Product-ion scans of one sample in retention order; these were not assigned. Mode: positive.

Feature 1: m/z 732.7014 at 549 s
peak_mz, Relative
88.112, 13
133.089, 1
177.111, 1
184.073, 2
337.242, 1
368.339, 1
369.350, 1
370.357, 2
371.355, 1
411.383, 2
547.333, 4
696.579, 3
697.575, 1
697.607, 1
715.636, 1
732.694, 100

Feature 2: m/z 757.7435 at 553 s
peak_mz, Relative
83.087, 2
100.113, 37
337.242, 6
338.245, 5
697.591, 19
757.744, 100

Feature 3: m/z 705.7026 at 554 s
peak_mz, Relative
264.270, 4
265.274, 2
282.278, 1
369.352, 4
370.355, 4
640.608, 3
640.642, 2
642.628, 1
687.681, 19
688.555, 1
688.627, 1
705.699, 100

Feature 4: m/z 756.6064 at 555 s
peak_mz, Relative
337.242, 18
397.293, 2
696.585, 39
756.607, 100

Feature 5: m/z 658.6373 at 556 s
peak_mz, Relative
360.352, 14
640.628, 100
658.646, 10

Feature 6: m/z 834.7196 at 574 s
peak_mz, Relative
88.113, 3
184.074, 21
575.504, 70
577.519, 15
603.542, 4
775.520, 3
817.684, 3
834.713, 100

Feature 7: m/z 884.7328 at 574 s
peak_mz, Relative
88.113, 2
184.072, 2
313.276, 1
339.290, 2
549.487, 2
563.469, 4
565.492, 2
569.466, 1
571.452, 1
571.476, 2
573.488, 12
575.507, 11
577.517, 4
597.486, 4
599.506, 3
601.518, 3
603.529, 1
613.491, 2
625.520, 22
627.537, 3
824.541, 1
849.690, 2
849.716, 1
867.663, 1
867.710, 5
884.737, 100

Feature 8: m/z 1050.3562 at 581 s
peak_mz, Relative
88.112, 20
100.114, 13
101.117, 6
102.129, 5
621.459, 2
621.477, 12
621.500, 7
622.492, 2
645.484, 11
647.492, 25
647.516, 15
669.497, 2
746.439, 2
746.458, 4
937.528, 17
947.705, 9
965.661, 2
965.680, 7
965.705, 11
985.538, 4
990.584, 7
997.648, 29
1031.967, 8
1050.355, 100

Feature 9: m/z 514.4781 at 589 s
peak_mz, Relative
88.113, 100
133.087, 5
327.186, 6
328.207, 13
329.200, 26
413.267, 21
496.427, 7

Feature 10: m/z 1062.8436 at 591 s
peak_mz, Relative
88.113, 17
184.072, 24
647.488, 5
949.689, 7
949.734, 51
963.729, 7
975.759, 7
977.700, 35
977.739, 100
1002.668, 21
1002.720, 11
1002.769, 4
1044.902, 11
1044.924, 7

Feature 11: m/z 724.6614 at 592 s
peak_mz, Relative
59.062, 3
88.114, 27
664.441, 2
664.470, 10
689.670, 4
706.742, 1
724.659, 100

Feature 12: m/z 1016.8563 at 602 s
peak_mz, Relative
88.114, 11
89.117, 1
114.067, 1
373.215, 1
625.524, 1
903.740, 1
950.714, 1
956.667, 1
1016.857, 100

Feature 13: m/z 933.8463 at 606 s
peak_mz, Relative
102.127, 5
264.266, 23
265.270, 7
327.288, 4
586.601, 7
587.502, 10
587.596, 11
588.508, 18
609.483, 4
611.510, 8
611.618, 4
612.497, 17
613.511, 6
613.619, 11
614.509, 10
624.509, 9
628.603, 39
629.601, 73
630.619, 29
631.620, 66
851.707, 37
875.691, 9
875.715, 7
913.722, 12
915.835, 100
916.745, 5

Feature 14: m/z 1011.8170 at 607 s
peak_mz, Relative
926.721, 71
929.731, 4
929.759, 5
951.734, 54
953.745, 41
967.720, 3
1011.811, 100

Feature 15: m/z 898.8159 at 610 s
peak_mz, Relative
313.274, 4
314.277, 4
339.289, 5
575.503, 16
576.507, 39
577.512, 51
578.523, 42
579.526, 42
598.491, 8
599.502, 74
600.507, 8
601.518, 100
603.533, 6
623.503, 5
624.508, 19
625.511, 27
863.744, 7
881.754, 73

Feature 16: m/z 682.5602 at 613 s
peak_mz, Relative
161.133, 3
314.218, 6
367.359, 5
369.350, 55
395.391, 5
409.401, 10
423.419, 13
563.575, 14
665.462, 7
665.587, 3
665.619, 2
682.558, 100

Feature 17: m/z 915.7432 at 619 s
peak_mz, Relative
59.063, 1
609.862, 1
610.868, 9
611.878, 11
612.883, 7
613.888, 3
614.895, 1
898.770, 1
915.752, 100

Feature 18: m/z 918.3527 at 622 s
peak_mz, Relative
612.885, 27
613.890, 100
614.899, 27
918.349, 91

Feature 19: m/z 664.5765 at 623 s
peak_mz, Relative
367.334, 8
369.350, 100
370.352, 6
629.534, 5

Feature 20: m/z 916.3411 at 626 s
peak_mz, Relative
610.872, 10
611.877, 66
612.884, 61
613.890, 32
614.894, 5
916.336, 100

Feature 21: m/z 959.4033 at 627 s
peak_mz, Relative
59.063, 100
262.980, 20
611.884, 32
612.883, 22
654.608, 91
655.612, 19

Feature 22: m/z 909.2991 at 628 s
peak_mz, Relative
102.128, 2
356.068, 1
478.176, 1
563.499, 1
579.534, 4
604.835, 11
605.796, 1
605.843, 15
606.824, 3
606.846, 8
607.859, 14
608.851, 9
609.858, 6
609.895, 1
610.873, 6
610.915, 1
611.872, 3
611.896, 1
612.901, 2
613.895, 1
621.559, 1
624.491, 2
625.531, 1
814.358, 1
891.762, 1
909.293, 100

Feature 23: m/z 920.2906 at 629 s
peak_mz, Relative
613.891, 29
614.893, 90
615.897, 100
616.898, 5

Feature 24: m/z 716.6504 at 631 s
peak_mz, Relative
369.352, 62
370.355, 100
371.359, 61
699.598, 5

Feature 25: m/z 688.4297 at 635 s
peak_mz, Relative
89.061, 6
133.086, 15
147.121, 4
161.137, 6
177.114, 8
367.335, 6
369.352, 100
483.365, 11
503.303, 66

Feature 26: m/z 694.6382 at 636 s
peak_mz, Relative
369.352, 14
370.355, 61
371.359, 100
372.362, 68
373.365, 20
579.534, 98
677.597, 5
694.630, 77

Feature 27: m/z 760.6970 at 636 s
peak_mz, Relative
88.077, 8
88.113, 96
184.073, 100
185.076, 7
758.154, 6
760.692, 89

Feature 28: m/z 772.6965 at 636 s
peak_mz, Relative
83.087, 1
100.113, 24
184.072, 3
343.194, 24
344.199, 14
369.348, 5
370.354, 6
772.692, 100

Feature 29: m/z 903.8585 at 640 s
peak_mz, Relative
576.508, 5
577.518, 4
578.521, 8
579.534, 8
580.537, 13
601.519, 47
602.522, 90
603.534, 53
604.538, 100
605.550, 38
606.553, 72
629.549, 8
630.553, 18
868.787, 4
885.881, 6
886.793, 25

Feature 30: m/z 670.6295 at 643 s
peak_mz, Relative
148.121, 5
162.137, 4
369.352, 12
370.355, 65
371.359, 91
372.361, 74
373.368, 25
670.628, 100

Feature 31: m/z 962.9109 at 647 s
peak_mz, Relative
100.113, 2
102.129, 22
617.592, 1
641.584, 1
927.796, 5
944.941, 1
945.809, 5
962.904, 100

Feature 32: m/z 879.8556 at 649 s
peak_mz, Relative
577.519, 53
578.522, 100
579.534, 47
580.537, 86
605.550, 43
606.553, 91
608.568, 4

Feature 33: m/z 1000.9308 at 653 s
peak_mz, Relative
88.113, 12
350.343, 3
495.407, 2
579.516, 2
579.537, 5
580.529, 1
641.509, 1
642.508, 1
642.524, 2
643.499, 2
643.541, 1
644.516, 2
655.611, 1
659.584, 1
688.468, 1
689.637, 3
866.798, 2
866.830, 3
871.764, 2
871.801, 2
872.764, 3
873.802, 1
887.730, 1
915.770, 1
940.679, 10
947.953, 1
956.810, 1
983.725, 1
1000.923, 100

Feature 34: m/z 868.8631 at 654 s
peak_mz, Relative
579.534, 41
580.538, 96
581.540, 100

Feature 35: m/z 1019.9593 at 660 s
peak_mz, Relative
369.351, 39
731.669, 2
737.693, 4
937.815, 5
1019.950, 100

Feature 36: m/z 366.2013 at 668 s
peak_mz, Relative
88.114, 58
201.049, 11
279.095, 100
349.289, 7

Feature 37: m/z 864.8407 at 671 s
peak_mz, Relative
549.485, 12
563.539, 11
565.553, 57
577.517, 10
591.570, 100
593.584, 39
619.602, 20
847.808, 19
864.835, 91

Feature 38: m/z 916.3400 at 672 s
peak_mz, Relative
594.588, 2
610.874, 3
611.878, 34
612.883, 32
613.886, 13
619.602, 2
916.337, 100

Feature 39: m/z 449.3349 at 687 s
peak_mz, Relative
59.063, 100
88.113, 6
102.129, 9

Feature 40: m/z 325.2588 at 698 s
peak_mz, Relative
84.081, 5
88.113, 100
127.085, 5
196.144, 5
208.168, 7
223.107, 8
238.157, 17
242.186, 12
264.995, 7
266.170, 5
307.174, 4
308.257, 5

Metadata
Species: Rattus norvegicus
Sex: Male
Strain: low capacity runner (LCR)
Method: RP LC-QTOF
Treatment: untrained control
Time: 4 week of age
Material: plasma
Data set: Metabolomics Workbench ST000759 - GNPS - Age and exercise effect on metabolomics in rats
